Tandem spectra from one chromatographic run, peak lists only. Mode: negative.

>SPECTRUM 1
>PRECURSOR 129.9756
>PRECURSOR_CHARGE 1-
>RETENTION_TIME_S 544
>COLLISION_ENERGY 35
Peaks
* 61.988=100

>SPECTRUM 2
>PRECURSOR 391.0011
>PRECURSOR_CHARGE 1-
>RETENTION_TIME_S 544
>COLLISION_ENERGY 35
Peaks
* 61.988=10
* 102.956=5
* 119.947=10
* 129.975=4
* 216.989=21
* 244.984=6
* 266.986=100
* 267.989=4
* 286.992=46
* 306.998=10
* 330.982=4

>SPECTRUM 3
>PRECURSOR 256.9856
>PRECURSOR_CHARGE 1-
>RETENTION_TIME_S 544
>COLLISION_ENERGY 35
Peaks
* 92.995=100
* 140.997=10
* 142.992=5
* 170.987=5
* 192.989=8
* 208.984=20
* 236.979=15

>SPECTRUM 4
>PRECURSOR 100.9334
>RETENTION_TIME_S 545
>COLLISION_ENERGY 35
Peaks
* 55.748=92
* 58.713=90
* 63.183=100
* 81.960=83

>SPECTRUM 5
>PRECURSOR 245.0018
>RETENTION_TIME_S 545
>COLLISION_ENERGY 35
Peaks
* 61.988=18
* 154.992=39
* 161.861=14
* 180.989=53
* 204.989=100
* 224.995=41

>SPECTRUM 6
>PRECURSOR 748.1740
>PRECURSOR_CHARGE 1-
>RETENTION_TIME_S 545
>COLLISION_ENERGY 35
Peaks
* 61.988=49
* 110.963=23
* 129.975=24
* 149.907=23
* 152.995=20
* 154.066=21
* 253.217=50
* 255.233=36
* 281.249=100
* 282.252=41
* 318.983=21
* 352.997=26
* 481.180=26
* 704.152=49
* 748.176=63

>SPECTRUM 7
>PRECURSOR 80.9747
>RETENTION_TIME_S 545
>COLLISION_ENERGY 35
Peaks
* 51.849=100
* 54.478=93
* 55.119=85
* 56.474=87
* 57.329=84
* 58.579=88
* 60.786=99
* 69.344=92
* 73.487=95
* 75.260=87

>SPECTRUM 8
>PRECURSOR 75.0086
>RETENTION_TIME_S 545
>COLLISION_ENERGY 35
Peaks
* 53.387=37
* 67.398=29
* 75.008=100

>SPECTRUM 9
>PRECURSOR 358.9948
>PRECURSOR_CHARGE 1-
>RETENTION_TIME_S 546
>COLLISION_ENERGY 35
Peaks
* 61.988=9
* 92.995=16
* 154.898=5
* 204.989=9
* 232.984=9
* 254.986=100
* 274.992=22
* 278.986=5
* 298.976=5

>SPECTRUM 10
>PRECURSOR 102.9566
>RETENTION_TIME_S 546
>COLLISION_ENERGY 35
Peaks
* 57.363=100
* 62.560=77
* 64.617=82
* 81.064=89
* 92.801=81

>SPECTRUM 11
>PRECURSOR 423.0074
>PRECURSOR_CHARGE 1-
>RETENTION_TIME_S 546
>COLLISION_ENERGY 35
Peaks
* 61.988=9
* 192.990=5
* 228.989=9
* 248.995=11
* 256.984=5
* 278.986=100
* 279.990=5
* 298.992=72
* 318.999=24
* 339.005=6

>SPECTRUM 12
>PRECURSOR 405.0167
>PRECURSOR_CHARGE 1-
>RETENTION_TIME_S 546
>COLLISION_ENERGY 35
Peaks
* 61.988=28
* 92.995=10
* 135.099=6
* 154.993=9
* 192.989=7
* 204.989=13
* 232.984=6
* 238.994=6
* 240.989=88
* 241.994=8
* 254.986=46
* 260.996=100
* 274.992=9
* 278.988=6
* 281.002=95
* 298.976=12
* 301.008=33
* 307.173=7
* 320.977=9
* 324.990=7

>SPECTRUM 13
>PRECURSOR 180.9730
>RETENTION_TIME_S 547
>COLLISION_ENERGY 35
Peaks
* 74.993=4
* 84.990=7
* 92.920=9
* 92.993=5
* 95.034=4
* 112.985=100
* 136.983=4

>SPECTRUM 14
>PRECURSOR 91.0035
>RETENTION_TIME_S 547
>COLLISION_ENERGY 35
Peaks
* 50.104=90
* 61.458=90
* 76.534=100
* 87.849=93

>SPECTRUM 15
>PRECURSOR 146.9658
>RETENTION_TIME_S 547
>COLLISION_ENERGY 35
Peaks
* 61.988=100

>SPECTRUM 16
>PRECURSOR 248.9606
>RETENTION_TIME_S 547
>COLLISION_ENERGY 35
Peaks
* 112.985=100

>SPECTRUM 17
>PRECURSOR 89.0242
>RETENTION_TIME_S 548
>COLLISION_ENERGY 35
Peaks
* 53.862=18
* 53.986=17
* 75.216=22
* 80.616=21
* 89.024=100

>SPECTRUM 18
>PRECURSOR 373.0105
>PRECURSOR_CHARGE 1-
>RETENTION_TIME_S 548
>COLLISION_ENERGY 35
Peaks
* 61.988=10
* 62.926=5
* 92.996=6
* 113.112=5
* 146.961=11
* 154.992=8
* 174.956=7
* 178.992=14
* 192.989=7
* 216.989=8
* 220.984=8
* 223.234=6
* 226.993=5
* 228.989=100
* 242.986=34
* 248.995=98
* 258.980=6
* 266.986=11
* 269.002=44
* 272.980=7
* 280.983=7
* 286.975=16
* 289.008=18
* 290.123=6
* 292.986=8
* 306.264=5

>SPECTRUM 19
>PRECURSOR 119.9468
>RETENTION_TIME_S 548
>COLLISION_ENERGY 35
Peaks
* 50.059=5
* 51.208=4
* 57.836=5
* 60.165=5
* 61.988=100
* 62.517=4
* 77.315=5
* 80.407=5
* 99.630=5

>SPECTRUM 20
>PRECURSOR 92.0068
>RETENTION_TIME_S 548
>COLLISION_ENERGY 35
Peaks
* 50.839=78
* 55.812=100
* 60.475=96
* 63.451=81
* 64.749=98
* 68.669=85

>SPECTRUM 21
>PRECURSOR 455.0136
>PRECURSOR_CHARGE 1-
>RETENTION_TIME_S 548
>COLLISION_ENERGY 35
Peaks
* 61.988=12
* 112.985=9
* 240.989=12
* 290.986=100
* 291.989=4
* 304.983=9
* 310.993=68
* 328.984=5
* 330.999=46
* 334.976=4
* 351.005=10
* 354.982=5
* 374.989=5

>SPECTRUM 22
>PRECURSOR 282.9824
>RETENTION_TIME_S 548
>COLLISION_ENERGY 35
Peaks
* 61.988=37
* 68.995=100
* 75.936=5
* 96.920=5
* 109.150=5
* 109.999=6
* 112.985=58
* 118.992=23
* 132.085=5
* 134.026=5
* 135.895=5
* 166.858=5
* 166.992=5
* 194.987=7
* 229.222=5
* 234.119=5
* 242.988=6
* 282.979=6

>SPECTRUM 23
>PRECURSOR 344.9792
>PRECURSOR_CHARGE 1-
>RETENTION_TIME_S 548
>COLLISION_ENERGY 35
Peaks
* 50.955=5
* 61.988=38
* 92.995=7
* 150.876=6
* 198.238=6
* 206.261=6
* 208.935=7
* 240.989=7
* 280.983=100
* 304.984=27

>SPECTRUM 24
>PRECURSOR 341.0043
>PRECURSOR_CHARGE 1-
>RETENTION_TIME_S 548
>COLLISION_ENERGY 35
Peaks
* 61.988=31
* 92.995=8
* 112.985=8
* 119.947=12
* 130.992=19
* 132.100=8
* 146.966=22
* 180.989=26
* 192.989=14
* 204.988=13
* 212.998=9
* 216.989=100
* 230.986=71
* 236.995=66
* 240.959=10
* 240.990=9
* 254.986=30
* 257.002=20
* 280.985=10
* 320.977=17
* 338.663=9

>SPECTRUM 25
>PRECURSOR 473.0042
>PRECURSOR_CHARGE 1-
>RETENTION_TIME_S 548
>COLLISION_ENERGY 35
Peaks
* 61.988=7
* 241.008=4
* 278.986=15
* 298.992=7
* 306.980=5
* 326.987=4
* 328.983=100
* 348.989=55
* 368.995=26
* 389.003=7

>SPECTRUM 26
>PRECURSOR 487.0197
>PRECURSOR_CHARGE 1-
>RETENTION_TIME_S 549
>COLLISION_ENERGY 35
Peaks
* 61.988=15
* 138.852=4
* 146.966=16
* 149.978=4
* 149.998=7
* 150.012=5
* 174.926=4
* 194.105=4
* 218.786=4
* 219.984=4
* 242.772=5
* 252.989=8
* 254.985=5
* 264.988=5
* 265.882=4
* 266.986=9
* 272.996=7
* 293.001=4
* 300.990=6
* 302.986=99
* 306.998=5
* 322.992=100
* 323.996=6
* 336.988=5
* 342.998=56
* 363.005=30
* 366.979=4
* 383.014=8

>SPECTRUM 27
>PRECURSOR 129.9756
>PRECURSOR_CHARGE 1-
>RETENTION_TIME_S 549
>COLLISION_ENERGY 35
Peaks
* 61.988=100

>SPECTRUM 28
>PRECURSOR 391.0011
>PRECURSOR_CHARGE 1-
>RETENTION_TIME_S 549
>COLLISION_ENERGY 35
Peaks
* 61.988=10
* 102.957=4
* 119.947=17
* 216.989=22
* 266.986=100
* 286.992=45
* 306.999=15

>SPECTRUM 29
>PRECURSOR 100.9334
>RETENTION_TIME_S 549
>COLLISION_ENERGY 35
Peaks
* 58.894=84
* 67.074=94
* 67.546=89
* 86.986=100

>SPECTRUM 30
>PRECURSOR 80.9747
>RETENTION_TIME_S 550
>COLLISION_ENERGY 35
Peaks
* 51.613=81
* 59.782=87
* 64.675=84
* 72.601=100

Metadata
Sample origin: Vibrio cholerae
Mass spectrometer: Thermo Fusion Orbitrap
This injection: material: bacterial cells; method: rp neg; strain: N16961 background; sample source: Bacterial origin; factor: mutanat
Dataset: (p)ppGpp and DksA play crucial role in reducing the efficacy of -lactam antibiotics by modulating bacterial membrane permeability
